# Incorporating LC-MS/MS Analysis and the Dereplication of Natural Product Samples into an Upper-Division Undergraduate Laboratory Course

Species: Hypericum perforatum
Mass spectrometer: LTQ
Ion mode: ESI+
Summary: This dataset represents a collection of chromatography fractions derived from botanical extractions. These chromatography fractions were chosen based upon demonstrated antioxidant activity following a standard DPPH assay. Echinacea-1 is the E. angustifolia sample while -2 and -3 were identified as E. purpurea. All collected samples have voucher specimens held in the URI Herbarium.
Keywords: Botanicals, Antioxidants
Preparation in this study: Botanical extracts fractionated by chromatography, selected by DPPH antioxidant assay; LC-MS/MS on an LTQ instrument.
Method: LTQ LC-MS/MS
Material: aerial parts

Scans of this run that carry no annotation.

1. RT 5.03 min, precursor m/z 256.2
73.9 8
88.0 100
101.9 96
115.9 33
130.0 19
135.1 7
144.1 28
158.0 13
172.0 23
186.2 17
200.2 18
214.2 16
238.2 11
256.3 19

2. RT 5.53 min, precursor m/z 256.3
88.0 90
100.0 9
101.9 100
106.9 10
116.0 38
130.0 21
135.1 10
144.2 13
158.1 23
172.3 19
186.0 21
214.1 18
238.0 27
256.2 28

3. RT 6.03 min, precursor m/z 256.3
87.9 100
100.0 20
101.9 88
116.0 39
130.1 13
144.1 16
158.1 18
172.1 17
186.1 18
200.2 11
214.2 25
215.0 9
238.2 14
256.3 28

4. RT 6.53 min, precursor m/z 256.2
87.9 85
102.0 100
108.9 9
116.0 47
129.9 31
135.2 8
144.1 27
158.0 26
172.1 23
186.1 38
200.2 10
214.4 12
238.0 16
256.3 10

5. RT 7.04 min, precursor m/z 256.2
83.0 11
87.9 96
101.9 100
116.0 44
130.0 33
144.1 16
158.1 21
172.1 14
186.2 30
200.1 19
214.4 13
238.1 14
239.1 10
256.2 23

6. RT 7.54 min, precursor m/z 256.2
87.9 87
97.0 13
101.8 100
116.0 43
125.0 9
130.1 28
158.1 10
172.1 14
186.1 15
200.1 11
214.2 10
237.7 19
239.1 13
256.2 18

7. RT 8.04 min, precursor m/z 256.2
88.0 92
102.0 100
106.9 7
116.0 47
120.9 10
130.0 35
144.0 13
158.1 26
172.1 14
186.1 31
200.0 13
214.1 20
238.2 22
256.3 21

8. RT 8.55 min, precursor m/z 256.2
82.9 9
87.9 70
100.0 10
102.0 100
116.1 30
129.9 10
143.9 18
158.1 8
172.0 9
186.1 29
200.2 22
214.2 14
215.0 8
256.2 24

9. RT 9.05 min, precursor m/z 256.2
87.9 100
96.7 13
101.9 90
116.0 49
130.0 28
139.0 11
143.9 19
149.1 11
158.1 16
172.0 15
186.1 13
214.2 20
238.0 23
256.2 17

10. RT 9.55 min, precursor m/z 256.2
87.9 95
94.9 11
96.9 12
102.0 100
116.0 30
130.0 11
144.1 12
158.1 15
172.2 12
200.1 21
214.4 8
228.0 10
238.1 17
256.2 20

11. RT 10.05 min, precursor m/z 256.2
86.0 10
87.9 84
97.0 10
102.0 100
116.0 51
125.2 11
144.0 16
157.9 17
172.1 18
186.0 14
214.1 13
228.1 16
237.9 16
256.2 25

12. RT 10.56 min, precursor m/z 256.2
87.9 81
94.9 9
101.9 100
116.0 36
130.0 18
139.0 7
144.0 13
158.2 12
172.1 17
186.1 12
200.2 16
214.2 12
238.1 25
256.2 29

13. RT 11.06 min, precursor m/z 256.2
82.8 13
87.9 100
97.0 16
102.0 99
116.0 53
130.0 24
144.0 18
158.1 16
172.2 12
186.0 23
200.1 27
214.4 19
238.0 49
256.3 33

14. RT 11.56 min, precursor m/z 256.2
86.0 10
87.8 100
95.0 10
102.0 82
110.7 12
116.0 58
120.8 11
130.0 24
158.0 16
172.3 22
186.0 31
214.1 23
228.2 13
256.0 32

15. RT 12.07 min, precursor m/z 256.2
87.9 88
101.9 100
106.9 11
115.9 52
130.0 27
143.9 17
158.1 19
172.0 14
186.1 15
200.1 23
214.3 25
228.2 16
237.8 18
256.2 21

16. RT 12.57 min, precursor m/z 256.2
87.9 59
101.9 100
116.0 23
120.9 10
130.0 16
144.0 18
149.1 9
158.0 20
172.1 15
186.2 12
200.1 14
214.1 13
238.1 9
256.3 24

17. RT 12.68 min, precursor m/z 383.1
263.1 19
287.1 10
317.0 39
329.2 10
347.1 30
365.1 100

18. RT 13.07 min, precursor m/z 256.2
87.9 100
101.9 82
106.8 20
108.9 13
116.0 48
129.9 25
144.0 27
172.2 33
186.1 31
200.2 29
214.1 22
215.1 32
237.9 58
256.3 27

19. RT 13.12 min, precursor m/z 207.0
118.9 5
120.9 7
122.8 15
135.0 5
137.0 6
147.0 20
149.0 41
151.0 15
161.0 43
163.1 9
165.0 16
170.9 7
179.1 17
189.0 100

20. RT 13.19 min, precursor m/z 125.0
80.9 7
82.9 10
96.9 33
106.9 100
125.0 17

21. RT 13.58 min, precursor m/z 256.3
88.0 100
101.9 91
115.9 46
130.1 24
137.1 24
144.0 12
158.0 16
172.2 10
186.2 10
200.2 18
214.1 10
215.0 16
238.1 46
256.3 40

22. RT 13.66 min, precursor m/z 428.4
132.9 36
154.8 15
168.1 8
177.1 64
185.0 9
199.0 65
221.0 100
243.1 60
265.0 29
287.0 9
309.1 10
384.3 17
406.2 9
410.1 9

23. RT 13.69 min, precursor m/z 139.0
68.6 6
78.8 5
81.1 7
92.8 7
95.0 23
96.8 66
97.9 37
110.8 39
118.2 8
121.0 100
139.0 48

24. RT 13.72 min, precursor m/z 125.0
80.8 6
82.8 10
96.9 37
106.9 100
124.9 15

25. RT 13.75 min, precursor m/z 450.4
132.9 30
155.0 28
177.1 77
198.9 76
221.1 100
243.1 37
265.0 69
287.1 13
309.1 18
406.2 13
428.3 27
432.0 41
433.1 16
433.7 13

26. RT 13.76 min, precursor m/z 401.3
166.9 16
183.3 25
189.0 25
204.0 30
205.1 20
261.0 16
341.2 15
353.2 48
355.4 24
365.1 16
369.2 16
383.2 100
386.1 15
392.6 93

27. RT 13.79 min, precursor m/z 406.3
132.9 40
146.0 12
155.0 36
168.0 5
177.0 64
199.0 75
221.0 100
221.7 5
243.1 31
265.0 17
309.1 5
353.1 5
362.1 24
384.2 28

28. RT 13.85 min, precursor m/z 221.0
89.0 11
101.9 5
123.9 9
132.8 51
146.0 11
154.9 45
161.0 6
176.9 100
179.0 5
203.0 17

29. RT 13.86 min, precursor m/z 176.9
88.8 100
101.8 7
106.9 5
124.0 9
133.0 54
134.8 9
146.0 18
149.0 21
154.9 16
159.0 25
168.1 5

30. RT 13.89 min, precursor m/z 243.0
132.9 6
155.0 16
177.0 31
185.0 7
187.1 4
197.2 9
199.1 100
201.9 5
214.7 7
225.0 10
